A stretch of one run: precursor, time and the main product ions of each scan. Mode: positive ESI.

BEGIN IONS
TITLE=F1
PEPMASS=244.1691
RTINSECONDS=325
159.0688 100
244.1708 65
172.0766 60
160.0728 17
173.0790 11
130.0651 10
120.0420 7
184.0741 7
187.0952 5
186.0955 5
END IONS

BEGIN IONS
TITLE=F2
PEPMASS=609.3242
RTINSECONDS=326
253.1179 100
136.0754 75
216.0979 36
473.2465 28
236.0924 23
188.1031 22
143.0820 21
209.1182 20
594.3616 15
521.2869 15
END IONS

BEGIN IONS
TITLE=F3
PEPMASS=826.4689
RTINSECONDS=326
826.4744 100
434.2438 41
390.1778 24
547.3214 22
306.1514 21
647.4063 18
646.3967 16
519.2378 15
779.3909 13
435.2381 12
END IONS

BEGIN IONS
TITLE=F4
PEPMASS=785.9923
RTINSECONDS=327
785.9941 100
237.1176 35
397.2668 30
120.0802 28
761.4814 22
184.0723 19
755.9813 16
782.6785 16
644.3557 15
172.1163 14
END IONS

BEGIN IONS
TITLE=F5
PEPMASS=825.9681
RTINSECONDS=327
825.9722 100
434.2436 76
547.3273 48
759.4769 42
519.2189 27
548.3244 24
306.1536 22
666.2912 21
646.3928 20
390.1827 19
END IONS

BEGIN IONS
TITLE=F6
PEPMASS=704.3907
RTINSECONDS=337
184.0726 100
274.2796 8
120.0773 6
641.3886 5
650.6921 4
632.5800 4
381.1838 4
184.1113 4
216.1008 4
586.2959 4
END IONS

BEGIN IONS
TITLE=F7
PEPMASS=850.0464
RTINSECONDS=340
807.9929 100
247.1296 41
143.1191 24
257.1633 19
569.3509 17
228.1337 17
808.9961 17
774.3994 13
200.1358 13
343.1612 13
END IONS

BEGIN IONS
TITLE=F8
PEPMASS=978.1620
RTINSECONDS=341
230.1114 100
231.1141 26
833.0020 13
776.9610 12
922.0197 12
976.5763 11
974.3660 10
481.2520 10
691.4027 10
664.2969 9
END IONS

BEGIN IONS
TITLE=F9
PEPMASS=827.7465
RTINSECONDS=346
253.1167 100
136.0762 46
825.3530 36
716.8117 27
809.3876 26
717.3193 25
753.3283 22
254.1159 21
585.7750 18
808.8751 18
END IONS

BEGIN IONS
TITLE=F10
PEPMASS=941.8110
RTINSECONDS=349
253.1144 100
453.2312 61
136.0758 48
838.8871 33
939.2576 31
454.2298 31
621.3109 30
254.1206 28
852.4414 27
619.2985 26
END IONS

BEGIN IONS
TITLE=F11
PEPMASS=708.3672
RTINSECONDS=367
437.1917 100
280.2628 62
184.0746 56
223.0237 14
219.1289 13
708.3665 11
537.3638 11
195.0290 9
437.3272 9
278.0599 9
END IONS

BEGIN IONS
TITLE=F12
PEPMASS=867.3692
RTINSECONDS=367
453.1649 100
454.1690 21
455.1677 10
437.1871 5
END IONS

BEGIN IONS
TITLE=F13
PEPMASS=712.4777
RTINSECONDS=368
280.2610 100
437.1905 73
438.1989 29
281.2676 13
250.2569 8
229.1161 8
453.1649 8
652.0667 6
454.1593 6
282.2724 6
END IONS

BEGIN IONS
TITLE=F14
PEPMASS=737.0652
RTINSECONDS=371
277.1547 100
249.1585 95
518.2932 92
437.1912 84
314.1439 69
161.0903 61
243.1073 59
645.3157 58
669.3543 58
725.9002 58
END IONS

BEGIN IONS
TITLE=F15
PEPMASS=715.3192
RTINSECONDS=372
715.3132 100
713.5181 73
712.3988 20
437.1999 18
495.3889 18
255.1130 15
332.1597 14
184.0762 13
216.1208 12
596.5522 12
END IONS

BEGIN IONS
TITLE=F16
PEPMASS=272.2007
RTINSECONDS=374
272.1998 100
159.0675 92
172.0744 48
184.0753 39
185.0801 13
160.0701 11
173.0824 9
186.0871 7
130.0675 6
270.1816 5
END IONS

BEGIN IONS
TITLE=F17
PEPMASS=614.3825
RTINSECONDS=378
337.2733 100
264.2659 27
338.2744 17
138.0543 15
520.5095 12
130.0678 10
168.0616 7
516.3116 6
120.0798 6
204.0881 6
END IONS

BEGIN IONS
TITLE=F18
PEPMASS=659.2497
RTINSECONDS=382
497.1956 100
479.1818 82
659.2504 61
498.1989 26
343.1922 24
316.9944 23
499.1952 18
515.2024 16
480.1862 14
419.2008 14
END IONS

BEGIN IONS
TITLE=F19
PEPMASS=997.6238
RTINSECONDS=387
520.3376 100
184.0728 51
521.3411 29
522.3431 8
542.3210 6
482.3239 5
END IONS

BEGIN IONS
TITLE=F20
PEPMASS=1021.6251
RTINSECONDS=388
520.3378 100
184.0734 42
521.3419 31
522.3456 5
542.3215 4
185.0762 3
END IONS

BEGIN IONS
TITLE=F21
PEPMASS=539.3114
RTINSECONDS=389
483.2470 100
146.9807 68
184.0725 60
337.2712 29
497.1922 8
484.2489 7
539.3118 7
240.1088 6
164.9926 6
359.2519 5
END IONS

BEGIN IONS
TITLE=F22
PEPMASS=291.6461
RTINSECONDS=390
184.0740 100
124.9987 38
216.9773 25
228.9767 19
240.0970 17
236.9879 15
149.0122 14
190.9632 14
210.9654 14
102.0940 12
END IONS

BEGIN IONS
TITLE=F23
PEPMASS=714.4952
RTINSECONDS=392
282.2781 100
283.2765 31
264.2715 15
252.2681 10
300.2906 10
184.0700 9
501.2697 7
183.1136 6
83.0898 6
197.1093 5
END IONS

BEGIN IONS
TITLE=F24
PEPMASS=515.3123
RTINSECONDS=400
459.2475 100
313.2720 55
146.9817 46
240.0996 23
515.3111 20
104.1076 9
314.2732 9
86.0962 7
460.2517 6
164.9913 5
END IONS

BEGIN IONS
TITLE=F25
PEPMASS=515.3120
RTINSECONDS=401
146.9830 100
459.2452 88
313.2709 73
302.3018 13
240.0986 10
267.1163 9
195.0970 9
335.2484 8
229.1623 8
252.0938 8
END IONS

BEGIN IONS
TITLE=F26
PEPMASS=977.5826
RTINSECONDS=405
454.2908 100
313.2723 33
455.2954 24
339.2870 21
436.2802 21
496.3399 16
314.2762 12
437.2813 8
497.3381 5
340.2884 5
END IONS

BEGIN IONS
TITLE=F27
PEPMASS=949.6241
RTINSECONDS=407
496.3380 100
497.3400 37
518.3188 23
184.0730 21
498.3447 14
519.3240 12
340.2924 10
478.3212 9
339.2834 7
568.3348 6
END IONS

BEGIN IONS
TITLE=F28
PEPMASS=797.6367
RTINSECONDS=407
496.3374 100
497.3390 28
184.0722 23
104.1068 11
339.2831 10
478.3249 6
498.3472 5
518.3251 4
END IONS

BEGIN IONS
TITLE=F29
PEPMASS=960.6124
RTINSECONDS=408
339.2881 100
480.3061 24
340.2919 22
481.3102 8
341.2950 4
END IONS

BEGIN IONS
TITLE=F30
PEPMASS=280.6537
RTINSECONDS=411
184.0715 100
125.0007 63
136.9309 52
172.9497 44
190.9610 38
216.9762 32
228.9773 29
192.9572 22
162.9464 22
240.0975 20
END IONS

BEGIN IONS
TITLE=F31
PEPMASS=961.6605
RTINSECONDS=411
522.3539 100
184.0728 58
523.3568 24
480.3074 22
339.2881 13
544.3308 7
185.0757 5
481.3097 4
462.2948 4
440.3110 4
END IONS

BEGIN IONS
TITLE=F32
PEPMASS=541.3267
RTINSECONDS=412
485.2617 100
339.2878 54
146.9810 49
184.0733 16
340.2938 14
104.1072 10
240.0956 10
541.3259 8
486.2646 6
372.1855 6
END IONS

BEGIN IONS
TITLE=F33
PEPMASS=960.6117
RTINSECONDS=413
480.3071 100
339.2878 35
481.3103 27
462.2961 19
340.2924 10
522.3571 9
184.0704 8
463.3014 6
482.3131 4
419.2562 3
END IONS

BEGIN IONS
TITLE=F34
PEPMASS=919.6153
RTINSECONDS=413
480.3052 100
440.3106 72
339.2886 35
462.2954 23
481.3120 18
441.3156 14
397.2683 13
544.3365 9
422.3050 8
340.2922 8
END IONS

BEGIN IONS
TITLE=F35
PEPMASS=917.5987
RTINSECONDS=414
482.3586 100
480.3074 79
438.2966 41
339.2885 39
481.3100 20
483.3628 19
462.2940 16
439.3019 9
340.2909 8
463.3013 6
END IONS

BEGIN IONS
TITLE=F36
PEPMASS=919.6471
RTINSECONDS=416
482.3578 100
483.3636 26
480.3076 16
438.2955 10
339.2883 10
481.3081 5
484.3636 4
104.1071 4
462.2957 4
439.2966 4
END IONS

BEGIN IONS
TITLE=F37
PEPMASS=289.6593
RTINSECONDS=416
184.0720 100
216.9771 46
149.0110 44
228.9803 36
104.1068 35
130.9991 31
256.0064 31
124.9970 29
252.9537 27
274.0086 25
END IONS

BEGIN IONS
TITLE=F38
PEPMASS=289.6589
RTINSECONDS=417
184.0727 100
104.1064 54
237.9898 36
256.0013 34
216.9777 32
190.9601 26
180.9578 25
214.9422 21
95.0868 20
131.0007 18
END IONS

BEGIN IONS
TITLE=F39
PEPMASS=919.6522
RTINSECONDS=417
480.3431 100
482.3578 44
481.3466 25
339.2879 10
483.3595 9
544.3419 7
522.3503 5
462.2941 5
104.1075 4
502.3245 4
END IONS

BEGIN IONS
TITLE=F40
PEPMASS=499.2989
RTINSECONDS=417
443.2521 100
184.0736 76
104.1065 28
459.2427 23
496.3416 16
361.2723 14
86.0981 13
499.2986 13
313.2711 11
228.9746 9
END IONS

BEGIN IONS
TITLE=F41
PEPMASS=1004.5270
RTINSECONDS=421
522.3553 100
544.3387 33
283.1299 21
414.1827 20
1004.5317 19
524.2875 19
480.3073 17
523.3585 16
480.3365 13
571.3523 11
END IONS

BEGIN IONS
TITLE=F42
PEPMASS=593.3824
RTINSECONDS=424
382.2695 100
544.3456 85
268.2260 47
104.1087 40
467.3508 32
200.1345 27
495.3622 27
545.3420 24
444.3030 20
384.2767 18
END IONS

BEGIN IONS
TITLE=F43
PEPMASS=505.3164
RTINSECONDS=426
104.1069 100
184.0726 47
365.3017 7
181.0260 6
125.0000 5
240.0987 5
86.0968 4
END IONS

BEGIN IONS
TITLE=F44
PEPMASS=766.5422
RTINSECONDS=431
184.0728 100
625.5140 41
626.5202 16
339.2855 15
186.0736 8
464.3123 4
508.3728 4
119.0835 4
287.2359 4
97.0984 4
END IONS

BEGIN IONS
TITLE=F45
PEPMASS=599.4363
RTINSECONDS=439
341.3035 100
342.3077 16
155.0101 12
267.2703 4
173.0219 4
98.9838 4
219.1348 3
197.1259 3
END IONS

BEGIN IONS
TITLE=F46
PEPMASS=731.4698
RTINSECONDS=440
184.0726 100
382.2667 70
268.2266 57
467.3655 23
495.3576 21
341.3016 20
86.0942 17
269.2316 16
468.3555 15
383.2773 14
END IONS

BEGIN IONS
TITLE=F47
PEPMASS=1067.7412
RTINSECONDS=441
1067.7400 100
204.0851 17
495.3544 15
835.5988 15
949.6802 15
608.4559 11
350.2126 10
408.4415 10
836.6067 10
1045.0663 10
END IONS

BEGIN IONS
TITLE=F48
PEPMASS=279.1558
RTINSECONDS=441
149.0231 100
172.9509 11
150.0243 11
121.0272 11
174.9470 5
190.9591 4
220.0850 4
149.0576 4
95.0462 3
107.0861 3
END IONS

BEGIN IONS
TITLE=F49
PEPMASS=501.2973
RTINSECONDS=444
461.2619 100
341.3036 15
443.2541 11
361.2719 6
462.2645 6
381.2965 4
477.2287 3
END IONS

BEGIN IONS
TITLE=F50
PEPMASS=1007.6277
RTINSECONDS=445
524.3696 100
525.3718 25
482.3222 24
483.3241 8
504.3046 7
341.3054 6
526.3738 6
184.0740 5
464.3187 5
END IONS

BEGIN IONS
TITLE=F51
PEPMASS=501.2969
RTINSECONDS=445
461.2617 100
341.3069 20
171.1378 17
361.2718 17
443.2536 16
195.0021 7
153.1281 7
363.2837 6
164.0097 6
163.1548 5
END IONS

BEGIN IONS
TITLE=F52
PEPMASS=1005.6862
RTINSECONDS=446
524.3681 100
525.3730 34
482.3234 15
546.3535 10
184.0718 5
341.3051 4
526.3735 4
104.1054 3
END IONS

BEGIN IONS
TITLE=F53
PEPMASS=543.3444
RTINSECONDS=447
487.2785 100
104.1067 36
524.3686 12
543.3436 11
488.2763 10
506.3610 7
184.0721 7
341.3019 6
534.2567 5
525.3773 5
END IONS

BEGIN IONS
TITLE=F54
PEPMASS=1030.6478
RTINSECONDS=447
524.3706 100
525.3740 39
546.3520 35
526.3149 30
341.3061 20
527.3167 15
550.3848 15
421.2682 13
508.2990 13
547.3538 11
END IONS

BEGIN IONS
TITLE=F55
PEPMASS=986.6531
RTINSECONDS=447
546.3514 100
524.3691 44
482.3223 36
547.3569 22
341.3076 21
504.3134 13
572.3618 11
464.3117 10
487.2829 10
573.3701 10
END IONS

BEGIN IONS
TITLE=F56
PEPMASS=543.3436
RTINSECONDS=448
487.2784 100
104.1067 33
543.3371 16
184.0726 13
524.3756 11
146.9838 10
495.2360 10
341.3023 9
534.2449 8
496.2365 8
END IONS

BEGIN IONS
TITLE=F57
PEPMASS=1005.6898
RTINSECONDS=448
524.3693 100
482.3246 39
525.3708 28
546.3470 19
341.3029 14
526.3210 10
184.0741 8
464.3048 8
104.1080 7
524.4293 7
END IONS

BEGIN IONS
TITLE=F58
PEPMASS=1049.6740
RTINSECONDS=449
524.3699 100
526.3114 48
525.3724 28
341.3062 20
508.3026 13
421.2760 11
546.3461 9
184.0683 7
358.1732 7
1047.7362 6
END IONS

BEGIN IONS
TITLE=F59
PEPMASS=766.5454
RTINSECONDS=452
184.0723 100
625.5174 32
626.5237 16
339.2882 11
185.0765 8
340.2939 7
627.5292 5
136.0451 5
135.1154 5
203.1764 4
END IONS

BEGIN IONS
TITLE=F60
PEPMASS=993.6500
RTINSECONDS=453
468.3424 100
524.3721 27
469.3432 26
425.2982 12
525.3645 12
572.3658 10
451.3326 8
526.3121 8
657.2527 7
450.3466 7
END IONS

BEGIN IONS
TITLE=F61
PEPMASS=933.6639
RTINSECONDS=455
466.3279 100
467.3314 27
468.3393 17
448.3183 7
312.3257 6
469.3441 5
294.3145 4
END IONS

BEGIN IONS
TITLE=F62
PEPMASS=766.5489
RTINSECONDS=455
184.0728 100
625.5247 21
626.5224 14
466.3270 13
339.2867 10
627.5378 7
448.3133 7
340.2926 7
185.0755 7
312.3229 5
END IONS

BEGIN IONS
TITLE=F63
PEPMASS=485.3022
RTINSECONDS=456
445.2651 100
176.9913 18
427.2569 13
479.2454 8
461.2309 7
294.3136 6
466.3277 4
228.9742 4
446.2690 4
312.3297 4
END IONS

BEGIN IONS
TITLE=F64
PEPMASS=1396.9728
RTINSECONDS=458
466.3283 100
467.3314 22
931.6476 17
532.3759 12
468.3395 10
510.3898 9
932.6546 7
511.3931 6
469.3497 3
END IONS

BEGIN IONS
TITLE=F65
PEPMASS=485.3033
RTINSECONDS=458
445.2679 100
176.9904 22
341.2997 14
427.2516 13
342.3103 7
145.9947 6
461.2260 6
139.0749 6
194.9992 6
479.2373 5
END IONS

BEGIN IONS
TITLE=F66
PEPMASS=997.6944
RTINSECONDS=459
532.3724 100
530.3571 32
533.3760 19
510.3929 13
994.7138 12
508.3766 10
531.3569 10
473.2975 8
511.3941 7
471.2895 5
END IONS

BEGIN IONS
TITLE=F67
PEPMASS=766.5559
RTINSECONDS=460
184.0731 100
625.5181 36
339.2870 14
626.5182 13
627.5345 4
265.2489 3
340.2891 3
END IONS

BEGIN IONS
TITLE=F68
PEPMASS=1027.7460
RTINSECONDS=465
536.4078 100
537.4117 27
104.1055 16
558.3937 9
492.3430 6
508.3685 5
535.4084 5
493.3640 5
537.4644 5
598.3805 4
END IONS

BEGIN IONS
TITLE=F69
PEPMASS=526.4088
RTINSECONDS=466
312.2882 100
255.2307 73
341.3043 49
313.2917 28
184.0752 16
526.4073 15
155.0082 10
339.2917 9
98.9849 8
123.1185 8
END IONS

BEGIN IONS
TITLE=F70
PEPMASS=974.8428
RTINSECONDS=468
630.6166 100
631.6193 50
954.7281 44
955.7252 26
648.6223 22
973.1719 20
632.6272 15
972.8536 13
605.2282 9
504.1741 8
END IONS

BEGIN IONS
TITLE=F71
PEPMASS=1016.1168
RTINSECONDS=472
215.1384 100
900.0419 25
899.5480 18
558.3895 12
725.5596 12
493.3491 11
758.5576 9
974.6019 9
536.4111 9
872.5335 9
END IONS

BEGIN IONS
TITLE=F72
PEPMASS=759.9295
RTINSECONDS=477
184.0728 100
366.1376 17
274.0911 16
520.5103 11
204.0857 10
292.1009 10
168.0627 7
138.0569 7
657.2338 6
264.2652 5
END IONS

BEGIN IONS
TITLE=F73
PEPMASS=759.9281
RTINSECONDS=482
184.0727 100
274.0916 22
366.1376 19
204.0846 13
168.0644 10
521.5134 8
520.5057 7
185.0761 7
138.0549 5
292.1035 5
END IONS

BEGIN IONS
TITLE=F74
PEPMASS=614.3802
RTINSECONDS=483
264.2657 100
138.0556 33
520.4979 28
168.0661 26
265.2730 17
366.1355 15
139.0597 14
325.1590 13
566.3790 12
502.5078 12
END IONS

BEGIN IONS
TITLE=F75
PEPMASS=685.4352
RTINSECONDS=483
685.4315 100
552.3370 11
369.1884 10
355.1627 9
330.2994 8
496.2652 8
546.5001 8
99.0591 7
369.1491 7
680.7413 7
END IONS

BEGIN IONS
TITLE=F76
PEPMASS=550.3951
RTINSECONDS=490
184.0718 100
153.1269 36
163.1472 31
199.1664 27
181.1592 17
104.1050 16
135.1156 12
171.1371 12
154.1311 11
165.0878 10
END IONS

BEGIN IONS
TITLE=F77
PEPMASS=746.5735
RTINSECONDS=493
184.0730 100
361.2716 23
185.0756 12
746.5771 6
164.0112 6
390.2768 6
385.2741 5
359.2569 5
704.4722 4
109.1017 4
END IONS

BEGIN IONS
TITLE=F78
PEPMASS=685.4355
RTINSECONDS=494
685.4318 100
184.0719 7
552.3307 3
496.2674 3
553.3336 2
497.2740 2
610.3969 2
176.1037 2
264.2789 2
120.0831 2
END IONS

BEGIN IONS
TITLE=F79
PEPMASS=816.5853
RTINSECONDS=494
184.0730 100
816.5818 14
185.0767 13
757.5063 8
633.5134 7
186.0768 6
755.4986 6
758.5101 6
814.5667 4
631.5038 4
END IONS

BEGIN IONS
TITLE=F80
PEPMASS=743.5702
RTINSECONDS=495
184.0734 100
601.5186 15
602.5194 11
185.0749 9
END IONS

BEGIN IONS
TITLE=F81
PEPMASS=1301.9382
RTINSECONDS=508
782.5650 100
783.5684 39
784.5767 38
184.0733 25
808.5775 20
809.5891 13
785.5880 13
794.6038 12
830.5578 11
786.6051 11
END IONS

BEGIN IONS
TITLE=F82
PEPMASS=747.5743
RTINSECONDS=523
184.0734 100
361.2734 93
390.2776 19
387.2916 11
609.5200 11
362.2783 10
185.0758 10
605.5498 7
269.2276 6
203.1803 6
END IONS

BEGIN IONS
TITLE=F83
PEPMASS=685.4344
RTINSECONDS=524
685.4330 100
184.0732 62
553.3321 4
124.9982 3
497.2704 3
665.4697 3
496.2694 2
552.3243 2
609.3937 2
END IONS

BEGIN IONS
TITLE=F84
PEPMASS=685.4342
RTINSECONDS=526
685.4335 100
184.0732 30
552.3334 4
608.3987 3
609.3908 3
553.3314 3
666.4664 2
496.2722 2
497.2773 1
610.3907 1
END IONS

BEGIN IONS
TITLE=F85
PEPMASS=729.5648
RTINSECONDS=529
184.0718 100
337.2730 43
363.2856 22
339.2854 15
364.2881 12
338.2741 10
390.2728 8
361.2719 8
362.2753 8
585.5214 5
END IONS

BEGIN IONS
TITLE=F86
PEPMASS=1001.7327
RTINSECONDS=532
685.4346 100
686.4351 40
341.1606 20
339.1420 17
687.4389 15
337.1095 13
337.1929 8
184.0742 8
235.0994 8
816.5870 8
END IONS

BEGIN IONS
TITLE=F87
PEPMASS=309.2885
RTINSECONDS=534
309.2888 100
211.1827 11
235.8684 9
98.0479 8
97.0490 8
97.0854 8
97.0636 7
85.0393 7
190.1652 7
272.8780 7
END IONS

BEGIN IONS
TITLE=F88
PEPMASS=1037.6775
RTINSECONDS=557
204.0862 100
492.4779 82
493.4842 34
474.4690 29
654.5371 29
663.4489 23
816.5906 23
817.5873 23
494.4820 22
510.4868 21
END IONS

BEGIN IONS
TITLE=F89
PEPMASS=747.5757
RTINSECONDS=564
184.0735 100
361.2733 53
390.2753 11
185.0766 7
387.2907 7
609.5263 6
203.1797 6
362.2768 6
744.5883 5
605.5499 3
END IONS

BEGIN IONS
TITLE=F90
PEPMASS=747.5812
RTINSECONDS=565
184.0730 100
361.2721 37
185.0768 12
390.2760 11
362.2780 6
203.1798 4
609.5316 4
605.5483 4
744.5829 4
387.2917 4
END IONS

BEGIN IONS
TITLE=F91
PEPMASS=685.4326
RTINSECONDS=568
685.4341 100
184.0727 14
608.3779 7
496.2725 6
552.3185 6
551.3181 4
351.1842 4
553.3254 4
497.2763 4
110.1069 4
END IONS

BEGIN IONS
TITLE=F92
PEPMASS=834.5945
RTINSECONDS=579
184.0730 100
492.4762 81
264.2675 44
236.2365 25
493.4807 23
474.4628 17
816.5792 15
832.5800 9
817.5825 9
265.2726 8
END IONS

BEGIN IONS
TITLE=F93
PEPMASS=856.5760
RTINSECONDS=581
856.5770 100
184.0744 42
799.5214 9
146.9799 7
854.6856 4
673.5043 4
854.5647 4
653.5544 4
675.5217 3
185.0764 2
END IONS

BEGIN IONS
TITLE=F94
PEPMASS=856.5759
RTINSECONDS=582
856.5773 100
184.0715 31
799.5142 8
675.5312 3
800.5185 3
854.5942 3
673.5174 3
795.4891 3
854.6934 3
455.2222 2
END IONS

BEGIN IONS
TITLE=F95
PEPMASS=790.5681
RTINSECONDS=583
184.0725 100
733.5123 12
146.9816 7
185.0762 5
729.4851 5
731.4933 5
587.5360 4
734.5123 4
788.5546 3
790.5703 3
END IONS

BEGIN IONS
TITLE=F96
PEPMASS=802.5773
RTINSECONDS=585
184.0721 100
623.4971 41
747.4926 38
601.5227 21
146.9811 20
185.0782 12
745.4891 7
283.9968 5
624.4973 5
621.4750 5
END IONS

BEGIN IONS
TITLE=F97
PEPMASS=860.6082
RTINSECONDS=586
518.4914 100
262.2505 74
184.0714 62
519.4949 46
842.5883 19
263.2543 18
280.2617 18
500.4813 16
843.5977 16
857.5741 13
END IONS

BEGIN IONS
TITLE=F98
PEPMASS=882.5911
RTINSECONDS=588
882.5875 100
184.0717 25
411.1991 7
409.2155 6
409.1862 6
264.2831 5
605.5468 5
137.0573 4
408.2496 4
411.3481 4
END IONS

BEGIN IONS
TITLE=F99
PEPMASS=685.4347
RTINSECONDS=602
685.4319 100
184.0714 27
311.1382 10
382.1528 10
485.4026 9
668.5387 9
181.0766 8
199.1498 8
249.1799 8
312.2183 8
END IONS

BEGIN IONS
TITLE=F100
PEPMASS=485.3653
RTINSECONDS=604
485.3607 100
326.2855 95
375.2085 60
319.1485 36
327.2913 27
263.0846 16
268.2963 15
376.2094 12
140.1052 11
431.2677 10
END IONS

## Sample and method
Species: Homo sapiens
Acquired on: maXis
Extract: ethyl acetate and methanol
Clinical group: cystic fibrosis
Material: sputum
Method: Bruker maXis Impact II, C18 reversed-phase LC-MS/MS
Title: Longitudinal CF Sputum Samples
